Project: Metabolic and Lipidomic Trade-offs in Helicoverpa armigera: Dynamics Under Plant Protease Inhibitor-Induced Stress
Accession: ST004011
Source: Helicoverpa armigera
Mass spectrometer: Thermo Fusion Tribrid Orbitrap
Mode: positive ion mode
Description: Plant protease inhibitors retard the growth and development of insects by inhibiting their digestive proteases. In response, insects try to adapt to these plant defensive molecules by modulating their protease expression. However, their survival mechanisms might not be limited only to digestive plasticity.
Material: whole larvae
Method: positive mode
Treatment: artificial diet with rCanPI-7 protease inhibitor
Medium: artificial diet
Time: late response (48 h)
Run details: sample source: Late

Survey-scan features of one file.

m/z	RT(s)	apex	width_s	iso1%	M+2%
271.1497	50	1.4e6	9	17	-
510.2794	50	8.7e5	11	26	-
606.2767	50	7.9e5	11	31	-
443.2377	50	4.6e5	9	25	-
508.2638	50	4.6e5	13	28	-
308.2199	50	2.7e5	9	-	-
385.1961	50	2.4e5	13	-	-
328.2225	50	2.2e5	9	-	-
395.2166	50	2.1e5	11	-	-
344.2098	50	1.9e5	7	-	-
222.0277	50	1.8e5	15	-	-
449.2116	50	1.2e5	9	-	-
309.2250	50	1.1e5	9	-	-
405.1859	50	1.0e5	9	-	-
422.3083	50	1.0e5	7	-	-
339.1545	50	9.0e4	9	-	-
267.1936	50	8.7e4	17	-	-
345.1649	50	8.2e4	11	-	-
387.2118	50	8.2e4	7	-	-
424.2859	50	8.1e4	30	-	-
443.2015	50	7.8e4	13	-	-
307.1882	50	7.8e4	15	-	-
588.2662	52	9.5e5	11	31	-
365.1699	52	9.2e5	11	21	-
481.2643	52	5.0e5	11	27	-
552.2668	52	3.9e5	9	-	-
309.2039	52	3.7e5	17	17	-
592.2983	52	3.7e5	9	27	-
291.1934	52	3.5e5	19	20	-
395.1800	52	2.8e5	19	-	-
397.1960	52	2.8e5	28	-	-
441.2220	52	2.1e5	19	-	-
334.2928	52	1.9e5	7	-	-
490.2534	52	1.9e5	9	-	-
399.2826	52	1.9e5	11	-	-
838.4746	52	1.8e5	8	-	-
297.1442	52	1.8e5	11	-	-
427.2063	52	1.6e5	9	-	-
398.2874	52	1.5e5	11	-	-
302.1940	52	1.4e5	9	-	-
413.1908	52	1.4e5	13	-	-
427.2637	52	1.4e5	11	-	-
480.3038	52	1.3e5	7	-	-
391.1830	52	1.3e5	9	-	-
512.2949	52	1.2e5	8	-	-
439.2063	52	1.2e5	13	-	-
471.1959	52	1.2e5	11	-	-
309.1441	52	1.2e5	11	-	-
427.1699	52	1.1e5	9	-	-
407.1566	52	1.1e5	7	-	-
401.1547	52	1.1e5	11	-	-
475.2272	52	1.0e5	9	-	-
462.3394	52	1.0e5	7	-	-
363.1542	52	9.7e4	11	-	-
341.1701	52	9.4e4	7	-	-
399.1752	52	8.4e4	7	-	-
441.1856	52	7.9e4	11	-	-
581.3638	52	7.4e4	11	-	-
437.1906	52	6.9e4	7	-	-
325.1986	52	6.8e4	11	-	-
451.2062	54	1.1e6	11	26	-
500.3008	54	1.0e6	13	30	-
532.2999	54	1.0e6	9	24	-
371.2168	54	9.6e5	9	18	-
750.4227	54	4.4e5	9	32	-
536.2928	54	4.3e5	13	-	-
358.2253	54	4.0e5	9	26	-
275.1986	54	4.0e5	19	22	-
572.2919	54	3.6e5	11	-	-
517.3271	54	3.1e5	11	-	-
465.2907	54	3.1e5	11	44	-
794.4486	54	2.9e5	9	52	-
295.1285	54	2.6e5	15	-	-
405.2720	54	2.5e5	17	-	-
504.2687	54	2.4e5	9	-	-
417.1856	54	2.4e5	11	-	-
461.2116	54	2.3e5	13	-	-
474.2585	54	2.1e5	11	-	-
482.2906	54	2.0e5	11	-	-
570.2557	54	2.0e5	8	-	-
464.2801	54	1.8e5	11	-	-
754.4539	54	1.8e5	11	-	-
458.3445	54	1.8e5	11	-	-
528.3345	54	1.7e5	11	-	-
576.3239	54	1.6e5	9	-	-
349.1959	54	1.5e5	21	-	-
273.1830	54	1.3e5	15	-	-
486.3240	54	1.3e5	13	-	-
344.2408	54	1.3e5	13	-	-
429.1856	54	1.3e5	13	-	-
882.5009	54	1.1e5	8	-	-
457.2167	54	9.9e4	13	-	-
249.1679	54	8.8e4	11	-	-
430.2775	54	8.6e4	11	-	-
492.3134	54	7.7e4	9	-	-
265.1780	54	7.1e4	17	-	-
467.2010	55	1.1e6	13	23	7
297.2403	55	1.1e6	11	22	-
347.1806	55	1.0e6	11	16	-
355.2089	55	8.2e5	15	20	-
622.3756	55	7.4e5	9	36	-
462.2954	55	7.4e5	9	48	-
331.2067	55	6.6e5	9	-	-
463.2538	55	6.0e5	9	-	-
484.3083	55	5.9e5	11	45	-
448.3026	55	5.9e5	11	31	-
483.3396	55	5.7e5	11	36	-
355.2429	55	5.4e5	11	20	-
666.4019	55	5.3e5	9	38	-
351.2117	55	5.0e5	15	21	-
311.2194	55	4.8e5	17	23	-
662.3706	55	4.2e5	11	27	-
706.3967	55	4.1e5	11	39	-
430.2921	55	4.0e5	11	29	-
506.3213	55	3.8e5	11	55	-
906.5580	55	3.7e5	9	56	-
710.4279	55	3.5e5	8	30	-
747.3673	55	3.4e5	9	53	-
618.3446	55	3.3e5	9	-	-
839.4349	55	3.1e5	8	-	-
442.2975	55	2.5e5	19	-	-
469.1803	55	2.2e5	9	-	-
707.4295	55	2.1e5	11	55	-
515.2585	55	2.1e5	9	-	-
400.2666	55	2.1e5	13	-	-
441.1280	55	2.0e5	11	-	-
269.1130	55	2.0e5	13	-	-
333.2612	55	1.9e5	13	-	-
502.2403	55	1.9e5	8	-	-
329.2300	55	1.8e5	15	-	-
574.3187	55	1.8e5	11	-	-
288.2513	55	1.7e5	13	-	-
883.4610	55	1.6e5	9	-	-
412.2816	55	1.6e5	8	-	-
560.3969	55	1.6e5	8	-	-
464.3110	55	1.5e5	8	-	-
346.2564	55	1.5e5	28	-	-
488.2948	55	1.4e5	11	-	-
950.5839	55	1.4e5	8	-	-
372.2353	55	1.4e5	8	-	-
604.4233	55	1.4e5	8	-	-
281.1703	55	1.3e5	11	-	-
487.2266	55	1.2e5	20	-	-
431.7691	55	1.2e5	9	-	-
337.1984	55	1.2e5	20	-	-
532.2614	55	1.0e5	11	-	-
643.3050	55	9.9e4	8	-	-
306.2616	55	7.7e4	15	-	-
313.2351	57	1.1e6	13	21	-
862.5317	57	8.5e5	11	44	-
578.3502	57	8.4e5	11	41	27
475.2771	57	8.1e5	9	-	-
293.2089	57	7.3e5	22	21	-
449.1905	57	7.0e5	15	24	-
778.5110	57	6.7e5	9	43	-
432.2351	57	6.1e5	17	33	-
731.3933	57	5.9e5	15	46	-
429.2453	57	5.2e5	11	27	-
440.2824	57	5.1e5	11	49	-
260.2565	57	4.9e5	9	-	-
409.1594	57	4.8e5	11	-	-
315.2507	57	4.4e5	11	-	-
411.2348	57	3.4e5	17	-	-
822.5371	57	3.3e5	9	36	-
453.1855	57	3.3e5	11	-	-
401.2981	57	3.2e5	11	-	-
372.2409	57	3.1e5	9	-	-
383.1591	57	3.0e5	8	-	-
477.3026	57	2.9e5	11	-	-
751.3832	57	2.9e5	9	-	-
451.2270	57	2.8e5	13	-	-
281.0999	57	2.6e5	8	-	-
394.2328	57	2.6e5	11	-	-
795.4090	57	2.5e5	9	-	-
369.1672	57	2.2e5	8	-	-
253.1391	57	1.8e5	8	-	-
866.5628	57	1.6e5	8	-	-
424.3028	57	1.6e5	13	-	-
379.2564	57	1.6e5	13	-	-
555.2532	57	1.5e5	13	-	-
511.2269	57	1.5e5	8	-	-
432.2562	57	1.4e5	11	-	-
393.2243	57	1.4e5	11	-	-
530.2928	57	1.3e5	8	-	-
415.2297	57	1.2e5	11	-	-
599.2790	57	1.1e5	9	-	-
510.3149	57	1.0e5	13	-	-
289.1777	57	9.6e4	13	-	-
465.1855	57	9.5e4	13	-	-
261.2195	57	9.3e4	11	-	-
323.1596	57	8.4e4	9	-	-
680.4759	57	7.3e4	17	-	-
490.2977	59	1.0e6	9	26	-
734.4851	59	8.9e5	9	36	-
446.2718	59	7.3e5	11	-	-
556.3572	59	6.0e5	8	-	-
455.2011	59	5.4e5	13	-	-
318.1888	59	4.4e5	9	-	-
408.3081	59	2.9e5	8	-	-
707.3569	59	2.9e5	11	-	-
